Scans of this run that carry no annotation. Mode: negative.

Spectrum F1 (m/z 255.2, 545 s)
peak_mz  Height
237.2  1
255.2  100

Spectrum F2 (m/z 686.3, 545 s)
peak_mz  Height
126.9  100
476.3  25

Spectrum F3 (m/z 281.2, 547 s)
peak_mz  Height
281.2  100

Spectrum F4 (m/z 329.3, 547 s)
peak_mz  Height
126.9  5
282.3  7
311.3  10
312.3  7
313.3  11
314.3  3
329.3  100

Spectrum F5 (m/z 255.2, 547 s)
peak_mz  Height
128.0  1
255.2  100

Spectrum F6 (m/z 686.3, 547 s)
peak_mz  Height
126.9  100
312.3  52
426.3  30
476.3  38
626.6  52

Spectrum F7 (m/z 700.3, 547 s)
peak_mz  Height
126.9  17
265.0  17
285.0  16
305.0  11
312.3  100
313.3  16
456.3  9
476.3  23
477.3  9
496.3  18
516.3  17
540.3  7
641.6  27
642.6  18

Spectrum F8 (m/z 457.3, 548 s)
peak_mz  Height
413.3  64
414.3  27
455.3  23
457.3  100

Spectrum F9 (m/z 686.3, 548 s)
peak_mz  Height
116.9  19
126.9  100
312.3  56
313.3  18
476.3  31
477.3  29
496.3  24
516.3  21

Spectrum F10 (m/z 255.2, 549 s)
peak_mz  Height
237.2  1
255.2  100

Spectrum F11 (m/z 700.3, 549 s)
peak_mz  Height
126.9  46
265.0  12
281.3  13
305.0  14
312.3  18
312.3  100
313.3  39
436.3  8
456.3  8
476.3  24
477.3  26
496.3  11
516.3  26
540.3  9
641.6  31
642.6  7

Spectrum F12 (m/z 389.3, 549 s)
peak_mz  Height
329.3  100

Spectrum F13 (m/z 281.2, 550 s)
peak_mz  Height
230.9  1
281.2  100

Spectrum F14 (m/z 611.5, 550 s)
peak_mz  Height
126.9  2
281.2  100
282.3  22
533.4  3

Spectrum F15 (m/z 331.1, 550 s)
peak_mz  Height
126.9  94
312.3  11
313.3  13
314.3  11
329.3  100
331.1  42
331.3  12
331.3  15
331.3  13

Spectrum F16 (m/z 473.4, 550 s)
peak_mz  Height
387.3  15
473.4  100

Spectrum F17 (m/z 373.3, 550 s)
peak_mz  Height
141.1  27
373.3  100

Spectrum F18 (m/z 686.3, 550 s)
peak_mz  Height
126.9  100
281.2  39
312.3  78
313.3  49
476.3  32
641.6  38

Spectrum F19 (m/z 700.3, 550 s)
peak_mz  Height
126.9  14
214.4  6
285.0  7
305.0  15
312.3  100
313.3  15
456.3  13
476.3  15
496.3  7
516.3  13
566.7  7
641.6  22
642.6  11

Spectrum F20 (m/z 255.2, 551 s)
peak_mz  Height
237.2  1
255.2  100

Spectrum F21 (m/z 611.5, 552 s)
peak_mz  Height
281.2  100
282.3  17

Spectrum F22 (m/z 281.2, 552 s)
peak_mz  Height
237.0  1
281.2  100

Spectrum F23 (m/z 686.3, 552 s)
peak_mz  Height
126.9  100
281.2  66
312.3  62
456.3  27
496.3  28
641.6  52

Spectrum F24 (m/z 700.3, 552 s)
peak_mz  Height
126.9  16
136.0  5
265.0  6
281.2  6
285.0  6
305.0  20
312.3  100
313.3  18
436.3  6
456.3  7
476.3  17
477.3  8
496.3  7
497.3  7
516.3  9
550.3  7
641.6  16
642.6  10

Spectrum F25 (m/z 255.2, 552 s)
peak_mz  Height
207.0  1
237.2  1
255.2  1
255.2  1
255.2  100

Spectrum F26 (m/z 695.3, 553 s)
peak_mz  Height
126.9  40
411.3  9
507.2  8
695.3  100

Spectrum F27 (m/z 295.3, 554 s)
peak_mz  Height
255.2  17
295.3  100

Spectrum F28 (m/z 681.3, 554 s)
peak_mz  Height
126.9  100
285.0  14
681.3  96

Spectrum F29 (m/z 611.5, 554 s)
peak_mz  Height
255.2  3
281.2  100
282.3  15
283.3  3
533.4  3

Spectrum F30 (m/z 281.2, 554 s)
peak_mz  Height
281.2  100

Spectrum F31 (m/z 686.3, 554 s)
peak_mz  Height
126.9  36
126.9  100
312.3  85
313.3  64

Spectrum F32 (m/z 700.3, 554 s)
peak_mz  Height
126.9  15
265.0  6
312.3  100
313.3  16
437.3  5
456.3  12
476.3  14
477.3  8
496.3  21
497.3  4
498.3  5
502.9  5
516.3  7
540.3  5
641.6  21
642.6  6
698.3  5

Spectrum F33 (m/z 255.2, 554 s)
peak_mz  Height
237.2  1
255.2  1
255.2  1
255.2  100

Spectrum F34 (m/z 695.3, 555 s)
peak_mz  Height
126.9  2
448.1  1
695.3  100

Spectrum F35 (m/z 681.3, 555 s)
peak_mz  Height
126.9  17
447.1  5
653.3  6
681.3  100
681.6  10

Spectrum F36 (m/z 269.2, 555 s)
peak_mz  Height
269.2  100

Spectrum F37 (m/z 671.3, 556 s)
peak_mz  Height
282.3  36
284.3  28
671.3  100

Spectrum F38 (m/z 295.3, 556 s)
peak_mz  Height
126.9  32
295.3  100

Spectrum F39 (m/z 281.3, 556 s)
peak_mz  Height
281.2  100

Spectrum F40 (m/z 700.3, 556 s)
peak_mz  Height
126.9  12
265.0  8
285.0  6
305.0  6
312.3  100
313.3  11
314.3  5
456.3  7
476.3  20
477.3  5
496.3  11
516.3  22
641.6  19
642.6  9
698.3  6

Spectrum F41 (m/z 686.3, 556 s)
peak_mz  Height
126.9  100
312.3  97
495.9  33
641.6  67

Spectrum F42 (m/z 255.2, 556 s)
peak_mz  Height
237.2  1
255.1  1
255.2  100

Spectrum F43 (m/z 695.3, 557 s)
peak_mz  Height
126.9  2
205.2  2
695.3  100

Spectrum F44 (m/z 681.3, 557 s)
peak_mz  Height
126.9  24
140.9  5
447.1  5
653.3  8
681.3  100
681.6  5
681.6  7

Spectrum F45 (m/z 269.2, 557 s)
peak_mz  Height
269.2  100

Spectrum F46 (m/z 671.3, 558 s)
peak_mz  Height
116.9  30
126.9  37
282.3  30
671.3  100

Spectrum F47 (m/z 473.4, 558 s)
peak_mz  Height
387.3  25
473.4  100

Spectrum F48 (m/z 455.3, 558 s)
peak_mz  Height
101.1  32
102.1  12
126.9  100
389.3  18
390.3  17
407.3  10
408.3  24

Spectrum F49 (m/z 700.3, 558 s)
peak_mz  Height
126.9  18
255.2  6
305.0  6
312.3  100
313.3  15
325.0  5
456.3  9
476.3  29
477.3  10
496.3  14
506.4  5
516.3  17
517.3  6
540.3  7
560.3  5
641.6  17
642.6  6
656.3  6

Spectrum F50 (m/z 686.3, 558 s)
peak_mz  Height
126.9  100
281.2  23
312.3  35
456.3  18
476.3  18
626.6  20
641.6  48

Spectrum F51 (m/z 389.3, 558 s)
peak_mz  Height
329.3  100

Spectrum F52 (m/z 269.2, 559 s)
peak_mz  Height
269.2  100

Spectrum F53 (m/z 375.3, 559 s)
peak_mz  Height
281.2  100

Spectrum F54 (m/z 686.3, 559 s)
peak_mz  Height
126.9  100
134.9  19
312.3  63
456.3  21
516.3  27
641.6  31

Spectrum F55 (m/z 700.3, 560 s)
peak_mz  Height
126.9  12
265.0  11
305.0  11
312.3  6
312.3  100
313.3  13
437.3  6
456.3  21
457.3  6
476.3  29
477.3  16
496.3  13
516.3  17
517.3  10
641.6  25
642.6  12

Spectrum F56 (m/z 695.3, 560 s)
peak_mz  Height
126.9  18
695.3  100

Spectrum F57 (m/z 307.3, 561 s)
peak_mz  Height
307.3  100

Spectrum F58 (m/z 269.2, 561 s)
peak_mz  Height
269.2  100

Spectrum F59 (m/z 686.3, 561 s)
peak_mz  Height
126.9  85
312.3  100
313.3  73
600.2  43
641.6  39

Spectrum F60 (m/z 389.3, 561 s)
peak_mz  Height
329.3  100

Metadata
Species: Asparagopsis taxiformis
Mass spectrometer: Bruker timsTOF
Preparation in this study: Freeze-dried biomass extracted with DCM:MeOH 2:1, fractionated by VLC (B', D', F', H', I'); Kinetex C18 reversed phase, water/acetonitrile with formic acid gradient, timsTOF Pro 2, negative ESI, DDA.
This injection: material: gametophyte thalli; time: Fall; sampling year: 2021; site: Bat galim; fractiontype: D'
Dataset: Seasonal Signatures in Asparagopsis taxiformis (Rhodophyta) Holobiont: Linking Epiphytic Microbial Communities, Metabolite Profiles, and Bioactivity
